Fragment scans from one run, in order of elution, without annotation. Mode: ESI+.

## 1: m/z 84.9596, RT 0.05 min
56.9640 <13>; 59.9684 <13>; 59.9830 <2>; 84.9584 <100>

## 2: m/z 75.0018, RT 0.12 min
50.9713 <38>; 50.9859 <6>; 64.9711 <4>; 65.9752 <74>; 66.0060 <4>; 66.4774 <32>; 75.0010 <100>

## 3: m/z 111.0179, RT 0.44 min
82.9978 <4>; 83.0103 <3>; 92.9447 <24>; 92.9736 <5>; 93.0116 <100>; 111.0218 <93>

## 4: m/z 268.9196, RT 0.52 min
80.9469 <18>; 188.8749 <14>; 195.8791 <29>; 200.9298 <18>; 204.9026 <22>; 206.9210 <19>; 208.9070 <13>; 214.9405 <23>; 218.9362 <15>; 222.9119 <24>; 232.9013 <40>; 232.9491 <27>; 237.8734 <30>; 250.9107 <100>

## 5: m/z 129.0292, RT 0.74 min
56.9419 <100>; 56.9651 <13>; 68.9797 <11>; 76.9996 <7>; 79.0119 <6>; 82.9860 <12>; 84.0786 <12>; 84.9588 <25>; 97.0040 <39>; 100.9316 <24>; 100.9538 <27>; 107.0091 <14>; 109.0241 <7>; 118.9659 <7>

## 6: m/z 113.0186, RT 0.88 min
57.0658 <2>; 68.9804 <13>; 75.0007 <8>; 76.9960 <14>; 84.9584 <27>; 92.9915 <6>; 94.9590 <5>; 95.0078 <100>; 96.9473 <2>; 98.9702 <4>; 103.9526 <12>; 107.9616 <6>; 113.0178 <47>

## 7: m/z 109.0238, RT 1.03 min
61.0812 <1>; 79.0130 <8>; 80.9442 <3>; 80.9905 <15>; 87.0510 <1>; 90.9791 <11>; 99.9565 <7>; 109.0229 <100>

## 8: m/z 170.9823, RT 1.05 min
53.0383 <44>; 97.1032 <13>; 98.9486 <40>; 104.9585 <25>; 110.9773 <100>; 116.9295 <83>; 116.9760 <6>; 120.9347 <48>; 120.9518 <38>; 122.9744 <8>; 140.9647 <10>; 152.9805 <17>

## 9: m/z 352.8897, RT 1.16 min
69.9597 <10>; 80.9463 <12>; 90.9749 <100>; 96.9226 <73>; 98.9165 <41>; 186.9071 <38>; 186.9278 <4>; 216.9211 <41>; 246.8682 <54>; 288.8604 <71>

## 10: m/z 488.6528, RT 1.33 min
80.9481 <4>; 82.9448 <3>; 254.8225 <4>; 256.8177 <16>; 256.9043 <1>; 370.7296 <6>; 372.7340 <17>; 372.9433 <1>; 428.6989 <2>; 462.3506 <3>; 488.6534 <100>

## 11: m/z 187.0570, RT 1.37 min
58.3353 <5>; 187.0550 <100>

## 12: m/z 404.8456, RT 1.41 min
198.8608 <4>; 266.8807 <6>; 289.1496 <1>; 306.8736 <11>; 306.9377 <1>; 307.0089 <1>; 312.7840 <2>; 366.8242 <8>; 368.8205 <3>; 369.8757 <1>; 404.8451 <100>

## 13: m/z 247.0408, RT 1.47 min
82.9440 <30>; 120.9869 <43>; 186.9131 <100>; 187.0535 <31>; 229.0352 <13>; 247.0382 <30>

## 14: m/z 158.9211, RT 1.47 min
61.0396 <25>; 69.0303 <7>; 141.0522 <6>; 153.1264 <2>; 158.9220 <100>

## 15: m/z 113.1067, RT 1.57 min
84.9624 <1>; 94.9352 <5>; 113.1064 <100>

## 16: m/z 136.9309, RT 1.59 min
116.9813 <13>; 136.9315 <100>

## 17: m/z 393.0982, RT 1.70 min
80.9479 <20>; 82.9446 <19>; 162.0465 <3>; 199.0190 <22>; 202.8831 <2>; 217.0671 <100>; 218.0691 <3>; 227.0360 <2>; 238.8468 <3>; 246.8811 <3>; 254.9208 <3>; 260.8410 <2>; 278.8932 <3>; 319.9490 <3>

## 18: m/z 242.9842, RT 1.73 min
136.8363 <7>; 153.0532 <27>; 180.9837 <27>; 210.8565 <6>; 224.9062 <32>; 242.9835 <100>

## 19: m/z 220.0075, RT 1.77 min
88.9975 <49>; 91.0566 <39>; 116.9929 <15>; 148.0411 <12>; 162.0481 <100>; 176.2083 <14>; 202.9896 <52>; 220.0082 <85>

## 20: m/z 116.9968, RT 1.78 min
60.9839 <8>; 72.0788 <16>; 84.9595 <100>; 86.0583 <4>; 99.0354 <2>; 106.9882 <7>; 116.9970 <92>

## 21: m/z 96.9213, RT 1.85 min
68.9792 <9>; 69.0037 <1>; 69.0313 <4>; 69.0760 <1>; 77.9743 <9>; 78.9607 <1>; 78.9826 <5>; 78.9960 <13>; 96.9213 <100>

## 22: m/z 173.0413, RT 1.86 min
56.9637 <67>; 78.9770 <27>; 80.9445 <23>; 81.0686 <34>; 98.0936 <35>; 100.9887 <55>; 109.0021 <27>; 116.0695 <46>; 128.9833 <41>; 135.0051 <27>; 136.9305 <100>; 140.9511 <17>; 154.9659 <49>; 154.9912 <33>

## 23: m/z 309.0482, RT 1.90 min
56.9638 <8>; 100.9900 <29>; 128.9844 <48>; 135.0027 <25>; 145.0169 <11>; 146.9973 <6>; 173.0110 <100>; 174.9892 <4>; 191.0268 <3>; 201.0053 <10>; 210.9835 <8>; 211.0185 <6>; 218.9280 <5>; 219.0161 <34>

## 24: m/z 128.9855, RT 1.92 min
56.9654 <8>; 84.9583 <6>; 100.9296 <16>; 100.9903 <66>; 101.0239 <11>; 128.9852 <100>

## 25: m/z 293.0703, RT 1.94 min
94.9968 <9>; 98.9821 <8>; 129.0376 <13>; 135.0058 <7>; 139.0248 <24>; 157.0344 <100>; 167.0126 <6>; 175.0445 <8>; 177.0284 <4>; 185.0270 <30>; 187.9752 <8>; 202.9729 <10>; 203.0374 <9>; 235.0532 <5>

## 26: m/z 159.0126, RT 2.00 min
67.0007 <5>; 68.9809 <31>; 68.9985 <6>; 69.9783 <5>; 77.9727 <6>; 80.9474 <35>; 80.9721 <7>; 98.9829 <6>; 113.0080 <100>; 113.0928 <4>; 122.9483 <12>; 128.9840 <6>; 136.9314 <25>; 141.0006 <15>

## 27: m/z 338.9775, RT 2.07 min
80.9470 <32>; 82.9450 <11>; 128.9807 <10>; 136.9304 <12>; 142.9471 <54>; 158.9127 <38>; 160.9182 <10>; 164.9287 <29>; 202.9347 <16>; 226.9596 <32>; 244.8711 <13>; 248.8905 <12>; 248.9436 <100>; 249.0119 <17>

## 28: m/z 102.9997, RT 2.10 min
58.9524 <2>; 84.9589 <100>; 102.9985 <26>

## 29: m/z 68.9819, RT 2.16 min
69.0305 <100>; 69.0615 <3>

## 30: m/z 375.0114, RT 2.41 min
169.0342 <24>; 191.0136 <14>; 196.9541 <16>; 206.9814 <100>; 227.0752 <10>; 245.9929 <13>; 288.9954 <27>; 293.9148 <18>; 294.9230 <9>; 304.0035 <17>; 304.9846 <10>; 332.0021 <86>; 333.0021 <11>; 375.0074 <18>

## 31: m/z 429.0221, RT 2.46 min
132.9852 <24>; 147.0012 <11>; 176.9762 <10>; 192.9961 <9>; 236.9971 <100>; 242.8652 <11>; 295.0298 <8>; 298.8029 <6>; 316.0259 <12>; 338.8551 <8>; 341.9153 <13>; 354.9265 <6>; 364.9794 <6>; 392.9072 <9>

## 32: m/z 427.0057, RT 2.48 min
80.9482 <82>; 102.9680 <48>; 136.9336 <54>; 139.0026 <46>; 154.9672 <75>; 224.9435 <49>; 230.9793 <42>; 246.9004 <43>; 258.9790 <100>; 266.9572 <46>; 276.8236 <50>; 328.9534 <48>; 381.0109 <39>; 409.2823 <50>

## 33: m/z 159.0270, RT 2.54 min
68.9836 <48>; 86.9912 <62>; 87.0399 <3>; 96.1322 <6>; 102.9415 <25>; 113.0074 <48>; 113.0480 <2>; 127.0233 <26>; 140.9582 <78>; 159.0233 <100>

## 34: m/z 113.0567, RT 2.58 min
63.0853 <4>; 68.9825 <5>; 76.9266 <3>; 80.9469 <6>; 84.9592 <5>; 94.8946 <3>; 94.9383 <1>; 94.9735 <16>; 95.0141 <10>; 95.0402 <1>; 113.0565 <100>

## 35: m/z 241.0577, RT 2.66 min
61.0391 <82>; 62.0469 <5>; 142.9483 <21>; 151.0153 <3>; 180.8861 <5>; 181.0258 <100>; 194.9205 <4>; 208.9055 <3>; 222.9077 <3>; 225.9318 <5>

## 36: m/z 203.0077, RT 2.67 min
71.0473 <31>; 80.9457 <25>; 82.9439 <23>; 120.9556 <21>; 122.9674 <38>; 134.9434 <21>; 136.9861 <32>; 138.9630 <89>; 152.9804 <50>; 164.9272 <76>; 166.9952 <76>; 174.9102 <58>; 184.8280 <26>; 203.0051 <100>

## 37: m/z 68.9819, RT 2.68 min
68.6204 <17>; 68.9789 <63>; 68.9951 <36>; 69.0433 <100>; 69.0731 <4>

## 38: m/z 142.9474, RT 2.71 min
55.0543 <78>; 67.9355 <24>; 69.0670 <91>; 74.9304 <78>; 75.0008 <60>; 78.9516 <34>; 82.9408 <12>; 92.9654 <84>; 98.9710 <48>; 110.9771 <88>; 124.9254 <35>; 124.9415 <100>; 125.0059 <5>

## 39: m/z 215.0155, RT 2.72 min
100.9791 <64>; 114.9232 <99>; 114.9552 <6>; 136.8836 <22>; 136.9306 <100>; 168.9544 <55>; 169.0002 <14>; 176.9069 <21>; 178.8818 <29>; 178.9571 <21>; 185.1617 <30>; 185.1913 <5>; 197.1790 <6>; 215.0159 <33>

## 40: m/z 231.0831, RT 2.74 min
84.9593 <16>; 106.9809 <44>; 113.0453 <82>; 113.1034 <4>; 130.8875 <100>; 130.9131 <8>; 130.9665 <56>; 134.8901 <27>; 167.0164 <22>; 180.9090 <38>; 186.1210 <67>; 199.9703 <33>; 212.8899 <12>

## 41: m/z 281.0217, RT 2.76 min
62.9810 <12>; 86.0575 <4>; 95.0909 <2>; 101.0275 <2>; 135.0014 <6>; 162.9969 <100>; 184.9758 <8>; 217.0025 <7>; 234.8908 <5>; 234.9051 <3>; 236.0939 <3>; 244.9495 <4>; 244.9989 <10>

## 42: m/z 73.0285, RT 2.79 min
55.0553 <13>; 73.0276 <100>

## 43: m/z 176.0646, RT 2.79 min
84.9588 <40>; 94.9964 <8>; 98.9321 <27>; 105.9189 <42>; 113.9582 <10>; 116.0788 <20>; 116.9748 <44>; 119.9606 <5>; 129.9899 <35>; 140.0673 <26>; 141.0035 <16>; 156.9794 <14>; 158.9706 <41>; 176.0664 <100>

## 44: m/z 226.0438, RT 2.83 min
76.9242 <8>; 94.0636 <7>; 96.0432 <30>; 117.0523 <12>; 146.9957 <11>; 148.9442 <33>; 165.0527 <7>; 167.8686 <14>; 170.0467 <18>; 175.9666 <18>; 180.0849 <7>; 194.9185 <5>; 208.0377 <6>; 226.0446 <100>

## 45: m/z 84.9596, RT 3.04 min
56.9635 <9>; 84.9594 <100>

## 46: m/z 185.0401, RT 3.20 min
74.9284 <14>; 82.9957 <18>; 84.9593 <18>; 120.9534 <80>; 122.9677 <55>; 134.9098 <22>; 136.9837 <100>; 137.0045 <24>; 139.9354 <19>; 148.9588 <35>; 149.0175 <23>; 152.9802 <51>; 166.9574 <39>; 166.9956 <24>

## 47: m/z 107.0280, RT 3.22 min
59.0058 <6>; 74.9301 <54>; 74.9612 <2>; 75.0023 <4>; 77.0177 <16>; 88.9522 <15>; 88.9891 <18>; 89.0137 <4>; 89.0396 <8>; 90.9453 <7>; 90.9949 <4>; 97.9582 <13>; 105.0086 <7>; 107.0277 <100>

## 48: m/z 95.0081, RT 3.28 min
60.9838 <2>; 64.9956 <5>; 76.9270 <24>; 76.9616 <10>; 76.9965 <3>; 92.9928 <13>; 95.0080 <100>

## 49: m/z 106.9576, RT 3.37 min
56.9643 <12>; 59.0068 <68>; 59.0319 <5>; 60.9848 <13>; 70.9768 <4>; 74.9303 <96>; 75.0021 <100>; 77.0161 <7>; 78.9525 <8>; 78.9833 <4>; 88.9528 <12>; 89.0191 <20>; 89.0397 <4>

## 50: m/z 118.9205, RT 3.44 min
58.0648 <3>; 62.9830 <5>; 68.9810 <4>; 74.9534 <3>; 74.9977 <3>; 86.9541 <12>; 86.9914 <9>; 90.9030 <15>; 90.9770 <3>; 100.9288 <4>; 101.0079 <100>; 109.9475 <2>; 118.9210 <28>

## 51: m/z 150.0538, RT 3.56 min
55.0158 <12>; 55.9314 <6>; 84.9602 <14>; 85.9616 <16>; 102.9492 <10>; 104.9647 <19>; 116.9845 <10>; 117.9719 <23>; 117.9861 <28>; 119.9885 <39>; 120.9481 <4>; 121.9515 <6>; 131.9625 <20>; 150.0558 <100>

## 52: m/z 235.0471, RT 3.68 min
100.9903 <53>; 118.9181 <16>; 119.0561 <12>; 136.9292 <100>; 145.0151 <14>; 170.9323 <12>; 172.9793 <26>; 189.0431 <63>; 196.9248 <13>; 202.9498 <19>; 216.9373 <48>; 216.9509 <25>; 217.0048 <14>; 217.1044 <18>

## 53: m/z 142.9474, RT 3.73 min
76.9266 <1>; 78.9210 <3>; 82.9443 <3>; 83.0191 <5>; 92.9406 <3>; 106.9557 <4>; 110.9528 <8>; 110.9769 <4>; 124.9301 <8>; 125.0020 <4>; 142.9476 <100>

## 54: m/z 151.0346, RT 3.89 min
55.0133 <6>; 103.0145 <16>; 104.9240 <4>; 106.0619 <8>; 116.9834 <6>; 118.9802 <6>; 120.9792 <6>; 122.9475 <2>; 123.0103 <8>; 127.9503 <16>; 132.8871 <20>; 132.9606 <14>; 133.0234 <34>; 151.0358 <100>

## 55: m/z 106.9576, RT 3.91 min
56.9653 <5>; 58.9591 <10>; 59.0070 <53>; 59.0286 <3>; 60.9852 <5>; 74.9304 <100>; 75.0013 <77>; 77.0167 <19>; 78.9965 <5>; 79.0541 <5>; 84.9589 <5>; 88.9526 <25>; 89.0176 <19>; 93.0092 <4>

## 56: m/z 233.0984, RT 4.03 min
160.9033 <5>; 164.9274 <6>; 182.9329 <6>; 189.8675 <6>; 196.9635 <4>; 198.8982 <9>; 200.9051 <5>; 200.9590 <6>; 201.0051 <17>; 214.9214 <10>; 214.9560 <10>; 215.0015 <6>; 215.0189 <4>; 233.0982 <100>

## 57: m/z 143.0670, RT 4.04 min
82.9434 <3>; 83.0197 <1>; 84.9570 <2>; 87.9211 <1>; 106.9598 <3>; 107.0282 <3>; 114.9478 <2>; 119.9358 <3>; 124.9402 <5>; 124.9699 <5>; 124.9998 <5>; 130.9654 <1>; 134.9223 <1>; 143.0670 <100>

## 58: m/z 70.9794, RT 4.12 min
68.9647 <19>; 69.1020 <2>; 70.9799 <100>

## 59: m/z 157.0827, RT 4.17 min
56.9668 <60>; 74.9282 <53>; 74.9461 <11>; 80.9911 <100>; 82.9877 <87>; 88.0947 <21>; 92.8979 <93>; 92.9765 <56>; 102.9447 <54>; 108.9404 <60>; 120.9251 <34>; 120.9480 <73>; 140.0706 <27>; 157.0816 <32>

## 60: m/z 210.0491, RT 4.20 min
81.0651 <3>; 87.9936 <6>; 105.0298 <3>; 120.0813 <19>; 132.8982 <5>; 163.9768 <6>; 164.0142 <11>; 178.8820 <9>; 192.0513 <3>; 192.0980 <9>; 210.0498 <100>

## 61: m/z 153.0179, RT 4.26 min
55.0153 <4>; 88.9524 <10>; 108.0527 <3>; 116.9849 <11>; 120.9519 <2>; 120.9775 <8>; 121.0053 <9>; 122.9737 <10>; 132.8865 <2>; 133.8969 <2>; 134.9608 <3>; 134.9931 <4>; 135.0215 <18>; 153.0159 <100>

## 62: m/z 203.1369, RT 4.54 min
56.9642 <13>; 86.0958 <75>; 95.9469 <13>; 122.9672 <32>; 124.0833 <12>; 132.1001 <49>; 134.9424 <16>; 136.9823 <13>; 138.9634 <18>; 150.9147 <15>; 152.9786 <100>; 166.9933 <26>; 167.9935 <18>; 185.0023 <13>

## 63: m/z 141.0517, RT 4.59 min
76.9276 <100>; 76.9974 <17>; 79.0137 <44>; 82.9406 <10>; 90.9766 <44>; 95.0469 <19>; 96.9266 <11>; 96.9400 <24>; 99.9336 <12>; 109.0240 <35>; 122.9125 <28>; 122.9428 <36>; 122.9910 <21>; 141.0519 <34>

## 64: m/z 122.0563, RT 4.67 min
57.0342 <28>; 58.9505 <29>; 60.0316 <48>; 61.0385 <100>; 69.0332 <41>; 73.9895 <24>; 74.9323 <79>; 84.9595 <23>; 87.0583 <46>; 90.9014 <63>; 98.9764 <50>; 103.9463 <48>; 116.9339 <43>; 118.9190 <68>

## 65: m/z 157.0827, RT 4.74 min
60.9503 <50>; 74.9293 <44>; 82.9944 <5>; 84.9598 <30>; 90.9773 <31>; 92.9009 <71>; 92.9483 <18>; 92.9760 <36>; 96.1274 <5>; 107.8548 <4>; 109.0278 <20>; 124.9014 <18>; 124.9286 <8>; 157.0821 <100>

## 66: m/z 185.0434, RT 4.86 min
74.9297 <17>; 106.9700 <14>; 110.9703 <18>; 120.9534 <100>; 122.9678 <55>; 124.9719 <18>; 134.9414 <23>; 136.9821 <76>; 138.9357 <17>; 138.9617 <15>; 152.9776 <18>; 166.9564 <17>; 166.9907 <40>; 168.9062 <23>

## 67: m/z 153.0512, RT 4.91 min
61.0366 <14>; 76.9243 <19>; 84.9595 <28>; 88.9520 <100>; 88.9786 <37>; 103.0010 <25>; 104.9559 <30>; 107.0278 <14>; 111.0788 <23>; 118.9191 <21>; 120.9535 <14>; 121.0024 <24>; 122.9701 <14>; 136.0373 <24>

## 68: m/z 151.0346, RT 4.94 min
56.9628 <62>; 60.9843 <67>; 62.9474 <65>; 62.9888 <55>; 73.0020 <37>; 74.9320 <91>; 88.9957 <100>; 103.0133 <92>; 103.9491 <47>; 109.9987 <57>; 118.9215 <35>; 119.0074 <42>; 132.9017 <65>; 132.9443 <55>

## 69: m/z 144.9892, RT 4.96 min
59.0496 <10>; 84.9604 <62>; 86.9374 <4>; 94.9653 <5>; 98.9832 <4>; 99.0769 <7>; 100.9670 <5>; 101.0069 <4>; 101.9833 <6>; 112.9739 <8>; 124.9939 <11>; 126.9405 <3>; 128.9353 <5>; 144.9908 <100>

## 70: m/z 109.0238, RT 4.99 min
58.9518 <9>; 76.9278 <54>; 76.9611 <5>; 79.0115 <39>; 80.9918 <9>; 90.9785 <27>; 91.0548 <1>; 92.9849 <11>; 99.9446 <12>; 109.0249 <100>

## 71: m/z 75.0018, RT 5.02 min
65.9757 <20>; 75.0015 <100>

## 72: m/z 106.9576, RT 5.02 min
56.9637 <5>; 59.0070 <87>; 74.9315 <54>; 75.0014 <100>; 77.0171 <32>; 78.9840 <4>; 88.9532 <11>; 88.9875 <11>; 89.0173 <35>

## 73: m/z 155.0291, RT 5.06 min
76.9969 <6>; 84.9587 <3>; 95.0092 <7>; 105.0033 <3>; 111.0411 <3>; 122.9293 <36>; 123.0029 <100>; 123.0419 <3>; 127.0338 <4>; 131.9502 <6>; 136.9299 <44>; 137.0148 <3>; 137.0315 <4>; 155.0298 <71>

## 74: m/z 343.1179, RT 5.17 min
157.0826 <6>; 199.0563 <7>; 214.9344 <4>; 274.8301 <3>; 293.8299 <10>; 307.2043 <6>; 310.8312 <6>; 310.9247 <7>; 318.9048 <3>; 324.8525 <5>; 324.8771 <14>; 325.0041 <13>; 335.8555 <10>; 343.1170 <100>

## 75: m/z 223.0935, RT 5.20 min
59.0651 <24>; 70.0650 <26>; 84.9597 <19>; 128.9383 <12>; 128.9626 <18>; 144.9200 <14>; 147.8917 <27>; 160.9133 <5>; 161.9314 <13>; 172.9338 <40>; 176.8738 <7>; 176.9080 <7>; 190.9059 <15>; 223.0916 <100>

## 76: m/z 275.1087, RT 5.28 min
70.0629 <5>; 76.9251 <8>; 86.0981 <15>; 136.9258 <5>; 189.0450 <6>; 196.8700 <6>; 201.8786 <5>; 206.8904 <12>; 206.9365 <11>; 215.0142 <7>; 220.9185 <6>; 231.0791 <18>; 256.9215 <9>; 275.1081 <100>

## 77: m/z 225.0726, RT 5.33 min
146.9222 <7>; 188.9071 <9>; 192.9399 <18>; 192.9948 <19>; 193.0683 <6>; 206.9160 <7>; 206.9742 <8>; 207.0158 <8>; 207.0502 <6>; 211.0027 <7>; 225.0727 <100>

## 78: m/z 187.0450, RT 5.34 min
55.0516 <14>; 68.9805 <100>; 69.9850 <21>; 97.0481 <9>; 108.9741 <15>; 112.0949 <9>; 118.9191 <11>; 123.0821 <10>; 124.9619 <9>; 130.9554 <14>; 136.9306 <77>; 138.9782 <17>; 154.9770 <10>; 168.9925 <16>

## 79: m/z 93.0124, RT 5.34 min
60.9512 <7>; 60.9865 <9>; 74.9287 <10>; 74.9612 <1>; 75.0005 <21>; 75.0394 <1>; 90.9951 <3>; 93.0120 <100>

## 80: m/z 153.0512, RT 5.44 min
84.9586 <55>; 88.9527 <57>; 88.9782 <23>; 90.9953 <37>; 96.9940 <15>; 102.9400 <19>; 102.9980 <27>; 103.0135 <75>; 103.9556 <24>; 105.0097 <32>; 116.9286 <62>; 121.0025 <55>; 122.9695 <100>; 135.0171 <13>

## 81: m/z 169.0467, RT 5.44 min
67.0513 <14>; 74.9315 <4>; 80.9898 <7>; 84.0806 <7>; 86.9539 <4>; 88.9350 <6>; 88.9981 <4>; 90.9030 <8>; 106.9466 <10>; 118.9202 <48>; 119.0064 <32>; 136.9311 <100>; 140.9487 <10>; 151.0348 <5>

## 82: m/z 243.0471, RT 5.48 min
56.9627 <37>; 84.9598 <100>; 141.0388 <34>; 156.0126 <50>; 168.9649 <71>; 178.8966 <63>; 183.0797 <54>; 185.9079 <80>; 192.9718 <41>; 196.8713 <40>; 202.9388 <83>; 206.9091 <61>; 210.9444 <100>; 243.0433 <99>

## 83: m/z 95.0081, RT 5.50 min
55.0544 <16>; 75.0017 <13>; 77.0013 <11>; 95.0097 <100>

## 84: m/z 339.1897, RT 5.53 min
146.0609 <13>; 159.0916 <5>; 188.0700 <100>; 205.0962 <14>

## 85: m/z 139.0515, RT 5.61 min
56.9641 <50>; 68.9812 <14>; 73.0119 <32>; 74.9313 <43>; 76.9261 <15>; 77.0156 <17>; 82.9419 <19>; 84.9605 <15>; 87.9513 <16>; 90.9947 <26>; 95.0251 <56>; 100.9916 <100>; 107.0284 <22>; 117.0354 <27>

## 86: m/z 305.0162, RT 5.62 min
98.9732 <7>; 150.9695 <56>; 152.9886 <8>; 153.0192 <5>; 155.0039 <16>; 167.0211 <6>; 169.0153 <35>; 197.0119 <100>; 198.9892 <25>; 212.9660 <7>; 215.0158 <10>; 236.9181 <8>; 286.1318 <8>; 287.1255 <85>

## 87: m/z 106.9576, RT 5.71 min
59.0077 <68>; 60.9858 <20>; 70.9807 <3>; 74.9314 <69>; 75.0023 <100>; 75.0246 <13>; 77.0169 <47>; 78.9515 <7>; 88.9499 <19>; 89.0190 <37>; 89.0397 <12>; 93.0119 <12>; 103.0040 <7>

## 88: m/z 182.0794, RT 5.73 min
84.9590 <31>; 97.9906 <58>; 101.9378 <26>; 107.0478 <64>; 110.0974 <13>; 120.9698 <36>; 132.0290 <100>; 134.0124 <43>; 136.0779 <52>; 136.9082 <42>; 136.9289 <85>; 138.0519 <66>; 164.0667 <44>; 182.0780 <76>

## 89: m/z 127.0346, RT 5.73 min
70.9779 <2>; 84.9586 <3>; 85.9293 <2>; 90.9790 <3>; 94.9754 <4>; 95.0065 <13>; 98.9331 <4>; 99.0825 <3>; 100.9709 <4>; 108.9539 <5>; 109.0244 <31>; 109.9542 <3>; 110.9443 <3>; 127.0349 <100>

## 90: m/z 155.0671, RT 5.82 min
58.9499 <8>; 62.9815 <9>; 64.9968 <23>; 76.9976 <12>; 79.0107 <13>; 84.9598 <13>; 90.9032 <25>; 90.9770 <14>; 95.0071 <100>; 106.9519 <11>; 118.9191 <10>; 123.0018 <45>; 124.9607 <9>; 136.9313 <34>

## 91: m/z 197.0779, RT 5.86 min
85.9427 <51>; 86.9530 <77>; 98.9838 <67>; 103.0109 <42>; 109.0318 <45>; 135.9463 <50>; 146.9428 <53>; 146.9588 <100>; 148.9631 <97>; 150.9038 <32>; 161.0292 <36>; 162.9266 <34>; 164.9666 <33>; 168.0527 <64>

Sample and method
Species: Mus musculus
Instrument: 6545 Q-TOF LC/MS
Material: bronchoalveolar lavage fluid
Treatment: ARDS, LPS
Latitude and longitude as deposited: 40.00 N, 83.02 W
Extract: chloroform-methanol-water (1:3:1)
Health: ARDS
Data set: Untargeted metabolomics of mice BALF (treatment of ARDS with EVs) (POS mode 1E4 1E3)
